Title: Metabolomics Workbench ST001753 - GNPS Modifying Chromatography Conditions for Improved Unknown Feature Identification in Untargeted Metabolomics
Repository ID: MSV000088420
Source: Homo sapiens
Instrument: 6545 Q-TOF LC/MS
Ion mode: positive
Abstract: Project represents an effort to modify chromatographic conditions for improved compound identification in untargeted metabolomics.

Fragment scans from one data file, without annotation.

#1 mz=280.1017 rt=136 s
No.;Product m/z;Rel. Int.
1;221.0074;100
2;104.0979;68
3;136.0661;54
4;148.0642;29
5;216.1146;23
6;220.0165;23
7;86.0878;20
8;280.1052;19
9;244.1053;16
10;97.0555;16
11;161.0866;15
12;91.0468;15
13;198.0988;14
14;112.0646;14
15;262.1188;13
16;138.0463;13
17;176.0313;12
18;96.0357;12
19;71.0407;11
20;161.1015;11
21;107.0406;10
22;160.0663;10

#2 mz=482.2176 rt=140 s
No.;Product m/z;Rel. Int.
1;351.1107;100
2;176.0559;45
3;220.0155;19
4;352.1165;9
5;160.0486;6
6;329.1312;6
7;425.0329;6
8;446.0565;5
9;368.0907;5
10;335.0397;4
11;226.0307;4
12;306.0929;4
13;394.0938;4
14;304.0396;4
15;242.0093;4
16;198.9626;4
17;180.8902;4
18;355.9790;3
19;351.0710;3
20;393.9971;3
21;238.9780;3
22;353.1124;3

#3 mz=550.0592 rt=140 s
No.;Product m/z;Rel. Int.
1;226.0350;100
2;402.9988;21
3;550.0511;20
4;289.0309;17
5;192.0268;17
6;492.0863;15
7;396.9761;15
8;305.9950;13
9;492.1685;11
10;227.0427;10
11;259.9513;8
12;221.9849;7
13;176.0562;7
14;306.0412;7
15;306.9352;7
16;473.1172;7
17;418.9982;7
18;244.0018;7
19;375.0077;6
20;359.0364;6
21;132.0933;6
22;382.0219;5

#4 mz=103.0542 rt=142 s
No.;Product m/z;Rel. Int.
1;77.0317;100
2;51.0180;23
3;59.9982;9
4;50.0091;8
5;59.0660;7
6;58.0592;7
7;45.9823;6
8;44.0431;4
9;76.0128;3
10;74.9209;3
11;56.0494;3
12;60.0750;3
13;101.0298;2

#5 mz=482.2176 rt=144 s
No.;Product m/z;Rel. Int.
1;351.1132;100
2;176.0564;84
3;220.0199;29
4;329.1316;27
5;226.0352;12
6;352.1123;9
7;70.0575;9
8;337.0543;8
9;221.0086;7
10;176.0316;7
11;185.9480;6
12;170.0380;6
13;445.0567;6
14;299.9235;5
15;301.9584;5
16;290.1025;5
17;304.1190;5
18;220.9799;5
19;328.0904;5
20;318.0491;5
21;340.0132;5
22;306.0853;4

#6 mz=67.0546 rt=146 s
No.;Product m/z;Rel. Int.
1;41.0359;100
2;51.0197;14
3;65.0353;11

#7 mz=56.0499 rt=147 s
No.;Product m/z;Rel. Int.
1;56.0463;100
2;40.0159;20

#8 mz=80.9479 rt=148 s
No.;Product m/z;Rel. Int.
1;54.0311;100
2;51.0188;34
3;62.9602;31
4;53.0358;31
5;41.0370;23
6;65.0327;13
7;54.0606;3

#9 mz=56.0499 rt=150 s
No.;Product m/z;Rel. Int.
1;56.0475;100
2;41.0239;7

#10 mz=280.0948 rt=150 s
No.;Product m/z;Rel. Int.
1;221.0135;100
2;104.1031;75
3;148.0719;61
4;136.0708;46
5;176.0313;33
6;86.0931;31
7;99.0387;18
8;60.0775;18
9;216.0972;17
10;150.0851;16
11;85.0258;15
12;262.1031;15
13;80.9437;15
14;216.1172;14
15;72.0397;13
16;198.1064;13
17;110.0333;13
18;121.0631;11
19;126.1233;10
20;133.0638;10
21;98.9830;9
22;220.0201;9

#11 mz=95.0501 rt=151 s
No.;Product m/z;Rel. Int.
1;77.0356;100
2;51.0204;41
3;41.0358;8
4;55.0151;8
5;78.0305;4
6;65.0363;3
7;66.0426;2

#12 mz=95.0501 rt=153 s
No.;Product m/z;Rel. Int.
1;77.0372;100
2;51.0221;20
3;95.0499;15
4;41.0380;6
5;65.0367;4
6;50.0137;2

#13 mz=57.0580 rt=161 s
No.;Product m/z;Rel. Int.
1;42.0336;100
2;57.0576;22
3;41.0382;8

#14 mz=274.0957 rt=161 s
No.;Product m/z;Rel. Int.
1;170.0479;100
2;124.0415;42
3;112.9892;23
4;85.0265;11
5;81.0684;11
6;126.0583;10
7;169.0886;9
8;116.0004;8
9;153.0222;8
10;100.1099;8
11;56.9644;7
12;174.0866;7
13;168.0830;7
14;98.9720;7
15;122.0290;7
16;142.9969;7
17;140.0359;7
18;82.9430;7
19;210.1197;6
20;86.0965;5
21;158.9920;5
22;100.0346;4

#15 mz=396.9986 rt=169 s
No.;Product m/z;Rel. Int.
1;176.0643;100
2;397.0004;76
3;338.9437;24
4;340.0187;24
5;110.0680;22
6;117.9857;20
7;202.0784;20
8;307.1467;19
9;340.0485;19
10;295.9993;17
11;244.1274;17
12;164.9241;17
13;282.1755;14
14;361.7705;13
15;80.9492;12
16;230.0747;12
17;135.1134;11
18;221.9523;11
19;351.0645;10
20;243.0439;10
21;281.0930;10
22;114.8890;10

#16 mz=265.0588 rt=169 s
No.;Product m/z;Rel. Int.
1;62.9820;100
2;167.9972;55
3;119.0135;51
4;87.9753;38
5;201.1082;37
6;220.1066;36
7;203.1256;35
8;120.0035;35
9;104.0686;34
10;129.9756;29
11;98.9721;21
12;80.9457;20
13;220.9940;19
14;208.1048;17
15;175.0100;11
16;144.9719;11
17;118.9214;10
18;40.9617;8
19;74.0261;7
20;256.1692;6
21;177.0172;6
22;63.0157;4

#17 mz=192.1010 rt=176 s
No.;Product m/z;Rel. Int.
1;192.1013;100
2;147.1035;26
3;132.0436;15
4;164.0657;9
5;103.0124;9
6;58.0655;8
7;103.0559;7
8;114.0104;6
9;118.0320;5
10;122.0052;5
11;44.0511;4
12;128.0559;4
13;88.0378;3
14;68.0512;2
15;146.0863;2
16;145.0281;2
17;177.0777;1
18;174.0909;1
19;136.0558;1

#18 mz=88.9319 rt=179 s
No.;Product m/z;Rel. Int.
1;60.9864;100
2;71.9293;84
3;44.9632;73
4;62.0158;42
5;46.9868;28
6;72.9356;18
7;60.9734;17
8;60.9499;16
9;71.9499;16
10;43.9825;10
11;43.0168;10

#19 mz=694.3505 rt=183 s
No.;Product m/z;Rel. Int.
1;694.3475;100
2;390.9788;10
3;625.1093;8
4;316.1345;7
5;558.2882;6
6;321.2246;6
7;315.0792;6
8;575.6867;5
9;439.9715;5
10;254.8152;4
11;618.0521;4
12;383.2158;4
13;557.2882;4
14;234.0215;4
15;192.0388;3
16;324.1598;3
17;423.9455;3
18;539.0734;3
19;399.0047;3
20;560.0614;3
21;383.3439;3
22;535.0497;2

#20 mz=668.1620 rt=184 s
No.;Product m/z;Rel. Int.
1;375.0150;100
2;354.0912;27
3;507.1706;13
4;376.0142;7
5;104.1060;7
6;548.0963;7
7;316.0508;6
8;340.0532;6
9;459.7462;6
10;478.2472;6
11;337.0568;6
12;338.1205;5
13;73.0471;5
14;276.9077;5
15;417.1161;5
16;519.9957;5
17;573.8928;4
18;659.2429;4
19;483.7144;4
20;192.0393;3
21;445.2007;3
22;506.0917;3

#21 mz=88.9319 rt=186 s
No.;Product m/z;Rel. Int.
1;42.0345;100
2;71.9298;100
3;60.9870;96
4;44.9633;78
5;43.0380;32
6;71.9499;9
7;72.0471;5
8;44.9836;4

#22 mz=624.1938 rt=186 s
No.;Product m/z;Rel. Int.
1;331.0421;100
2;463.1929;35
3;332.0970;27
4;361.1652;16
5;287.0525;14
6;617.9617;9
7;260.0771;8
8;332.0359;8
9;404.0666;8
10;338.1184;7
11;343.1406;7
12;176.0644;6
13;544.1928;6
14;472.1500;6
15;485.1092;6
16;301.1388;5
17;269.0459;5
18;401.1969;5
19;182.0642;4
20;421.0287;4
21;505.2069;4
22;316.1152;4

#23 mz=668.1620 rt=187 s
No.;Product m/z;Rel. Int.
1;375.0130;100
2;354.0903;32
3;376.0148;10
4;322.1782;9
5;507.1696;7
6;164.0659;6
7;345.1094;5
8;497.7818;5
9;532.0444;4
10;340.0546;4
11;338.1178;4
12;40.9619;4
13;578.1166;4
14;187.0473;4
15;194.0374;4
16;556.1169;4
17;506.1221;3
18;323.1831;3
19;177.0695;3
20;280.0905;3
21;489.0360;3
22;549.1273;3

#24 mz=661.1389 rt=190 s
No.;Product m/z;Rel. Int.
1;276.1429;100
2;294.1517;74
3;367.9908;55
4;368.9973;47
5;316.1343;32
6;661.1294;20
7;643.1251;17
8;196.0876;16
9;207.0025;16
10;240.1188;16
11;454.0012;14
12;295.1528;13
13;280.1108;13
14;455.0868;12
15;514.7437;12
16;383.0654;12
17;625.1108;11
18;248.1416;11
19;264.9886;11
20;455.2129;11
21;393.0606;10
22;456.1000;10

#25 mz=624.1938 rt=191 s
No.;Product m/z;Rel. Int.
1;331.0419;100
2;463.1923;30
3;332.1013;12
4;570.1583;9
5;385.1682;7
6;337.0605;6
7;544.1804;6
8;301.1413;6
9;506.1595;6
10;294.1519;5
11;316.1392;5
12;330.9724;5
13;230.0688;4
14;443.1990;4
15;588.1689;4
16;391.1758;3
17;176.9900;3
18;387.9807;3
19;472.0514;3
20;227.0276;3
21;287.0506;3
22;260.0833;3

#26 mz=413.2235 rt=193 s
No.;Product m/z;Rel. Int.
1;413.2254;100
2;175.1182;58
3;194.0372;22
4;192.0382;21
5;369.1928;19
6;198.0705;18
7;261.0263;18
8;367.6925;18
9;113.0696;18
10;218.0064;17
11;243.0625;16
12;84.0437;16
13;158.0938;16
14;239.1102;13
15;179.0942;13
16;167.0907;12
17;210.0108;12
18;238.1220;11
19;147.0760;11
20;176.0617;11
21;70.0666;11
22;396.1907;10

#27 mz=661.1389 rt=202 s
No.;Product m/z;Rel. Int.
1;276.1429;100
2;316.1316;68
3;294.1515;60
4;369.0000;59
5;367.9911;29
6;661.1341;25
7;240.1189;22
8;315.0786;22
9;317.1426;16
10;217.0956;14
11;653.3150;14
12;298.1178;14
13;280.1101;13
14;368.0683;13
15;324.0056;12
16;396.9945;11
17;366.0993;11
18;515.2304;10
19;402.2202;10
20;353.0357;9
21;643.1207;9
22;230.1415;8

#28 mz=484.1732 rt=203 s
No.;Product m/z;Rel. Int.
1;338.1147;100
2;176.0646;94
3;322.1047;50
4;339.1226;18
5;191.0240;12
6;209.0188;12
7;242.0622;9
8;484.1670;8
9;330.9742;8
10;306.0757;7
11;384.6912;7
12;323.2249;6
13;132.9836;6
14;230.0663;6
15;251.0948;6
16;280.0259;6
17;376.1223;6
18;323.0672;6
19;287.1050;5
20;332.0433;5
21;243.9352;5
22;424.2108;5

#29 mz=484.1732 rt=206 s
No.;Product m/z;Rel. Int.
1;338.1192;100
2;176.0649;68
3;322.1037;18
4;248.0841;15
5;190.0823;11
6;136.0623;10
7;332.9608;10
8;112.0758;10
9;339.0572;9
10;339.1159;9
11;304.0909;8
12;161.0188;8
13;132.9873;7
14;438.9510;7
15;316.1303;6
16;337.0504;6
17;291.0638;6
18;252.1447;6
19;146.0956;5
20;422.2239;5
21;268.0426;4
22;382.0006;4

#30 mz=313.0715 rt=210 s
No.;Product m/z;Rel. Int.
1;181.0089;100
2;83.0607;30
3;196.1425;25
4;161.0177;18
5;110.0718;12
6;206.9827;10
7;116.9295;10
8;310.1808;10
9;230.0765;9
10;267.0689;9
11;197.1259;8
12;156.9836;8
13;165.1059;8
14;194.9542;7
15;87.1001;6
16;198.0889;6
17;130.0990;6
18;291.1053;5
19;213.0452;5
20;81.0702;5
21;268.0997;5
22;285.1022;5

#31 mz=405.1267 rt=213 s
No.;Product m/z;Rel. Int.
1;405.1260;100
2;285.0810;49
3;361.1302;23
4;152.9860;18
5;223.0843;16
6;173.0385;13
7;290.1016;13
8;211.0809;13
9;143.0265;13
10;169.0138;12
11;281.0089;12
12;186.0759;11
13;241.0926;10
14;362.9796;10
15;309.0989;10
16;277.0827;10
17;161.0184;9
18;360.9510;9
19;127.0353;9
20;343.1220;8
21;290.1724;8
22;176.0660;8

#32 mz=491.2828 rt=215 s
No.;Product m/z;Rel. Int.
1;491.2780;100
2;201.1215;45
3;173.1274;22
4;354.0886;20
5;330.0681;18
6;198.9907;17
7;239.0442;17
8;99.0540;16
9;446.0842;15
10;147.1108;15
11;151.9759;13
12;248.0807;13
13;291.1611;12
14;164.9289;12
15;416.1845;12
16;417.3654;11
17;339.0425;11
18;194.0359;11
19;162.0524;11
20;129.1063;11
21;255.1418;10
22;182.9167;10

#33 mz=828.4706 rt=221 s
No.;Product m/z;Rel. Int.
1;828.4695;100
2;84.0812;14
3;498.0235;6
4;535.1590;5
5;601.9534;4
6;337.9995;4
7;609.0782;3
8;746.1295;3
9;677.0876;3
10;112.8959;3
11;528.2815;3
12;660.0895;3
13;637.6075;3
14;682.1829;2
15;520.9669;2
16;702.0200;2
17;725.1409;2
18;315.0792;2
19;711.1343;2
20;709.9570;1
21;748.3411;1
22;771.0306;1

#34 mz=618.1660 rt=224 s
No.;Product m/z;Rel. Int.
1;350.0825;100
2;174.0514;20
3;100.1123;13
4;372.0641;10
5;291.0879;9
6;291.0664;8
7;137.0454;5
8;389.0851;4
9;468.0150;4
10;237.9862;4
11;403.0683;4
12;388.0388;3
13;421.9140;3
14;582.9368;3
15;450.0614;3
16;539.0402;3
17;223.0375;3
18;463.9026;3
19;159.0246;2
20;244.0891;2
21;359.0430;2

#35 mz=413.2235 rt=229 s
No.;Product m/z;Rel. Int.
1;413.2266;100
2;239.1160;45
3;175.1193;40
4;183.1133;24
5;220.9982;23
6;369.1988;22
7;324.0721;22
8;283.1346;22
9;158.0889;20
10;278.0298;20
11;114.1001;18
12;372.1600;17
13;174.9787;17
14;153.9973;17
15;128.0707;15
16;255.9851;15
17;159.0232;15
18;349.0422;15
19;295.1509;14
20;147.0761;14
21;112.0880;14
22;343.1035;14

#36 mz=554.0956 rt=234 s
No.;Product m/z;Rel. Int.
1;209.0919;100
2;192.0660;64
3;372.0651;47
4;94.0668;23
5;163.0871;19
6;302.0154;18
7;346.0105;17
8;289.0572;13
9;302.9250;10
10;397.9433;9
11;136.0765;9
12;291.0602;8
13;383.9586;6
14;209.1520;6
15;210.0955;6
16;432.0826;5
17;237.0054;5
18;146.0577;5
19;179.0462;5
20;234.0608;5
21;346.8486;5
22;517.7653;5

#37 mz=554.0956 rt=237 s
No.;Product m/z;Rel. Int.
1;192.0634;100
2;209.0903;93
3;346.0069;44
4;136.0745;32
5;94.0658;24
6;509.7422;22
7;347.0157;20
8;241.0283;20
9;337.0578;19
10;211.1412;16
11;85.0839;15
12;110.0704;12
13;342.1526;12
14;280.0843;11
15;283.9642;10
16;392.9743;10
17;150.0537;9
18;372.0617;9
19;482.0773;9
20;152.0759;8
21;464.0324;8
22;383.2006;8

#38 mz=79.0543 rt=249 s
No.;Product m/z;Rel. Int.
1;77.0273;100
2;51.0134;50
3;53.0290;9

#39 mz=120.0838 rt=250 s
No.;Product m/z;Rel. Int.
1;103.0428;100
2;77.0278;61
3;91.0425;23
4;93.0578;9
5;42.0251;3
6;102.0341;3
7;51.0134;2

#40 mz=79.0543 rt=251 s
No.;Product m/z;Rel. Int.
1;77.0267;100
2;51.0129;53
3;53.0284;8

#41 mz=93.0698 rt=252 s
No.;Product m/z;Rel. Int.
1;77.0267;100
2;51.0129;38
3;91.0415;21
4;65.0272;8
5;78.0343;4
6;66.0356;3

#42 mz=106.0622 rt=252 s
No.;Product m/z;Rel. Int.
1;78.0300;100
2;52.0162;55
3;51.0129;50
4;77.0266;26
5;79.0417;8
6;80.0453;3

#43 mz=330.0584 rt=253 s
No.;Product m/z;Rel. Int.
1;136.0477;100
2;120.0660;34
3;175.9996;19
4;84.0680;12
5;166.0687;11
6;176.9792;11
7;97.0147;10
8;147.0623;9
9;284.0205;9
10;295.9907;9
11;44.0392;9
12;181.0494;9
13;148.0638;8
14;148.9852;7
15;70.0521;7
16;72.0676;7
17;312.0345;6
18;69.0219;6
19;198.1187;6
20;154.0568;6
21;225.0386;6
22;173.9818;6

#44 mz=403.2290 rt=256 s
No.;Product m/z;Rel. Int.
1;288.1860;100
2;175.1033;66
3;201.1055;21
4;166.0653;17
5;57.0244;17
6;281.7921;16
7;157.1147;16
8;227.9642;16
9;229.1066;15
10;246.1634;13
11;285.0592;12
12;187.0635;12
13;210.0405;11
14;86.0841;10
15;213.1071;10
16;101.0099;10
17;229.1342;10
18;156.0961;10
19;289.1881;10
20;321.1702;10
21;173.0769;9
22;298.1697;9

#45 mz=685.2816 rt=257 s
No.;Product m/z;Rel. Int.
1;520.1899;100
2;355.1094;18
3;521.1927;13
4;520.9390;7
5;269.0247;6
6;359.0307;6
7;327.1180;4
8;426.7375;4
9;344.0562;4
10;521.0348;4
11;373.1150;4
12;166.0712;4
13;188.0555;4
14;580.1044;3
15;266.9739;3
16;475.1798;3
17;520.5345;3
18;494.9385;3
19;427.2335;3
20;457.1349;3
21;521.0636;3
22;584.1546;3

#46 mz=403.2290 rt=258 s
No.;Product m/z;Rel. Int.
1;288.1867;100
2;175.1032;59
3;201.1035;22
4;335.1454;18
5;301.1850;13
6;307.1628;12
7;70.0521;11
8;154.0695;11
9;133.0815;10
10;239.0524;10
11;244.1979;9
12;297.0220;9
13;227.0022;9
14;230.0976;9
15;236.1021;8
16;285.0586;8
17;93.0558;8
18;386.1830;8
19;166.0693;7
20;69.0208;7
21;183.0978;7
22;339.0769;6

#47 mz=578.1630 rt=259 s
No.;Product m/z;Rel. Int.
1;166.0718;100
2;210.0340;91
3;412.9491;38
4;366.0443;32
5;391.0758;23
6;457.1627;22
7;250.9227;21
8;334.0255;19
9;167.0749;16
10;388.0110;15
11;374.9994;15
12;350.0697;14
13;174.0396;13
14;413.0197;13
15;118.0494;12
16;542.0852;10
17;368.9416;9
18;416.0908;9
19;377.0583;9
20;190.0345;9
21;228.0089;9
22;350.9341;8

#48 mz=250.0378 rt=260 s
No.;Product m/z;Rel. Int.
1;160.0293;100
2;67.9692;98
3;186.0054;48
4;204.0160;31
5;178.0380;27
6;160.0575;18
7;176.0211;17
8;177.0637;13
9;189.9993;11
10;149.0632;10
11;81.9832;9
12;190.0264;9
13;148.9492;9
14;204.0961;9
15;84.9478;8
16;158.0157;7
17;81.0309;7
18;132.9638;5
19;186.1544;4
20;72.0679;3
21;177.9813;3
22;148.0968;3

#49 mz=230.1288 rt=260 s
No.;Product m/z;Rel. Int.
1;85.0161;100
2;184.0803;56
3;158.0815;33
4;230.1268;26
5;184.0571;22
6;73.0730;20
7;72.0692;18
8;98.0836;18
9;184.1123;18
10;170.0452;17
11;43.0082;15
12;113.0924;15
13;109.0136;15
14;129.0556;14
15;55.0436;14
16;100.0597;14
17;144.0842;13
18;102.0409;13
19;110.0095;13
20;212.1088;11
21;56.0374;11
22;161.0680;11

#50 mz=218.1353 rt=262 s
No.;Product m/z;Rel. Int.
1;85.0161;100
2;60.0337;43
3;84.0673;38
4;112.0963;29
5;190.0676;29
6;165.0406;28
7;72.0684;21
8;130.9997;20
9;58.9840;18
10;174.0312;16
11;115.0051;16
12;158.0255;15
13;81.0230;14
14;73.0734;12
15;185.0833;11
16;172.0193;10
17;129.9793;8
18;96.0296;8
19;158.0975;7
20;131.9980;6
21;44.9681;6
22;88.0271;6

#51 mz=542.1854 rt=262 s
No.;Product m/z;Rel. Int.
1;377.0919;100
2;188.0519;23
3;210.0320;22
4;120.0677;12
5;168.0742;12
6;298.0756;11
7;164.9147;11
8;373.0112;9
9;244.9119;8
10;129.0861;8
11;376.1096;8
12;333.0948;8
13;437.2139;7
14;376.9656;7
15;234.9453;7
16;178.0419;6
17;297.9598;6
18;225.0247;6
19;285.0580;5
20;396.9754;5
21;201.0603;5
22;395.0984;5

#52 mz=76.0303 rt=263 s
No.;Product m/z;Rel. Int.
1;50.0059;100
2;74.0028;27
3;43.0326;25
4;58.9844;23
5;58.0533;14
6;50.1136;4
7;50.0308;3

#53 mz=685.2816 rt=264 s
No.;Product m/z;Rel. Int.
1;520.1890;100
2;521.1895;20
3;355.1084;11
4;359.0270;7
5;166.0715;7
6;210.0316;6
7;484.0437;5
8;426.7363;4
9;120.0669;4
10;463.1420;4
11;357.1252;4
12;578.7912;3
13;356.1011;3
14;125.9540;3
15;257.0467;3
16;474.1811;3
17;373.1172;2
18;495.1843;2
19;520.8959;2
20;166.0309;2
21;173.0105;2
22;245.1317;2

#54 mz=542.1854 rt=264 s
No.;Product m/z;Rel. Int.
1;377.0919;100
2;376.1024;18
3;460.1881;18
4;298.0764;16
5;166.0660;16
6;437.2254;14
7;153.0292;13
8;188.0551;12
9;395.0964;12
10;353.1187;11
11;349.0935;11
12;378.1364;11
13;260.9899;10
14;376.9529;9
15;526.1267;8
16;259.0567;8
17;285.0372;8
18;496.0479;8
19;512.6595;8
20;372.2519;8
21;372.0450;7
22;210.0257;7

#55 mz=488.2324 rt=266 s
No.;Product m/z;Rel. Int.
1;360.1194;100
2;359.1182;58
3;323.0176;54
4;226.1023;45
5;129.0895;42
6;244.1133;37
7;323.0967;21
8;337.1314;18
9;84.0679;17
10;313.0518;17
11;227.0506;17
12;373.1518;16
13;166.0700;16
14;212.0518;15
15;372.1312;14
16;301.0617;14
17;109.0214;14
18;160.0270;14
19;241.9763;14
20;434.2453;13
21;471.1861;13
22;230.0447;13

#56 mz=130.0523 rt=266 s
No.;Product m/z;Rel. Int.
1;84.0689;100
2;77.0264;92
3;103.0414;88
4;84.0321;69
5;56.0388;67
6;76.0137;29
7;102.0312;24
8;41.0291;24
9;130.0508;21
10;75.0108;20
11;56.9309;12
12;51.0121;9
13;97.9464;9
14;69.9313;8
15;59.9199;8
16;57.0594;7
17;83.9953;5
18;70.0540;5
19;86.0467;5
20;43.0076;4
21;42.0236;4
22;55.0432;4

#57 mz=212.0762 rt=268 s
No.;Product m/z;Rel. Int.
1;167.0637;100
2;194.0632;52
3;168.0696;50
4;69.0582;40
5;197.0340;38
6;55.0431;35
7;73.9929;35
8;55.9692;28
9;84.9985;27
10;70.0167;27
11;69.9723;25
12;170.0065;24
13;166.0513;22
14;98.0453;22
15;158.9945;21
16;41.0291;19
17;97.0519;18
18;158.0437;17
19;184.0707;14
20;119.8953;14
21;156.0648;13
22;194.0297;11

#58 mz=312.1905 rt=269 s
No.;Product m/z;Rel. Int.
1;110.0583;100
2;156.0617;94
3;43.0084;55
4;249.0761;28
5;266.1667;28
6;97.0871;26
7;136.0604;24
8;121.0868;20
9;99.0686;17
10;55.0440;16
11;112.0720;16
12;120.0645;15
13;84.0313;13
14;71.0374;13
15;195.0934;13
16;165.0394;13
17;43.0449;11
18;95.0479;11
19;124.0316;11
20;135.0546;10
21;111.0625;9
22;111.0428;9

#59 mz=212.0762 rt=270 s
No.;Product m/z;Rel. Int.
1;167.0603;100
2;69.0591;74
3;70.0528;73
4;67.0437;42
5;73.0543;42
6;80.0366;32
7;166.0937;32
8;184.0705;29
9;166.0452;24
10;140.0372;24
11;170.0124;23
12;56.9310;22
13;43.0072;22
14;58.0541;21
15;106.0591;19
16;77.9511;18
17;141.0516;18
18;133.0172;18
19;110.0091;16
20;169.0561;16
21;126.0211;14
22;155.0542;11

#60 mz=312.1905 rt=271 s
No.;Product m/z;Rel. Int.
1;156.0616;100
2;110.0569;74
3;166.0410;33
4;136.0604;31
5;266.1671;31
6;99.0669;22
7;139.0983;21
8;43.0079;20
9;294.1661;20
10;137.0656;17
11;95.0460;16
12;165.0400;16
13;123.0310;16
14;95.0718;15
15;124.0327;14
16;204.0470;14
17;143.0301;12
18;167.9952;12
19;87.0311;11
20;104.9864;11
21;197.0981;11
22;71.0726;10

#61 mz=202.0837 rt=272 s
No.;Product m/z;Rel. Int.
1;156.0263;100
2;44.0405;92
3;94.9701;84
4;113.0445;65
5;86.0847;54
6;156.1588;51
7;114.0518;47
8;116.0920;46
9;168.8536;45
10;98.0835;37
11;97.0099;36
12;157.0895;36
13;156.1239;35
14;138.0732;33
15;90.9832;31
16;125.9489;29
17;85.0330;18
18;132.0635;18
19;174.0452;12
20;115.9726;9
21;116.1142;7
22;114.9376;6

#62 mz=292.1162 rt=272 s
No.;Product m/z;Rel. Int.
1;132.0517;100
2;160.0460;69
3;114.0417;26
4;86.0474;23
5;60.0325;9
6;161.0649;8
7;246.0793;7
8;88.0248;5
9;84.9244;5
10;195.0571;4
11;74.0477;4
12;159.0508;4
13;100.0254;4
14;60.0708;4
15;149.0623;4
16;161.0158;4
17;147.0493;4
18;200.0782;4
19;186.0367;4
20;177.0473;4
21;102.0418;3
22;158.0394;3

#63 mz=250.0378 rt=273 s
No.;Product m/z;Rel. Int.
1;67.9694;100
2;160.0293;61
3;204.0172;55
4;158.0128;35
5;81.9832;35
6;186.0053;17
7;70.0543;17
8;101.9936;16
9;72.0692;16
10;204.0802;14
11;86.0821;13
12;101.0436;10
13;56.9527;9
14;173.9675;9
15;130.0415;8
16;155.9936;8
17;56.0374;8
18;223.0258;7
19;158.9976;6
20;191.0638;6
21;97.0123;5
22;62.9694;4
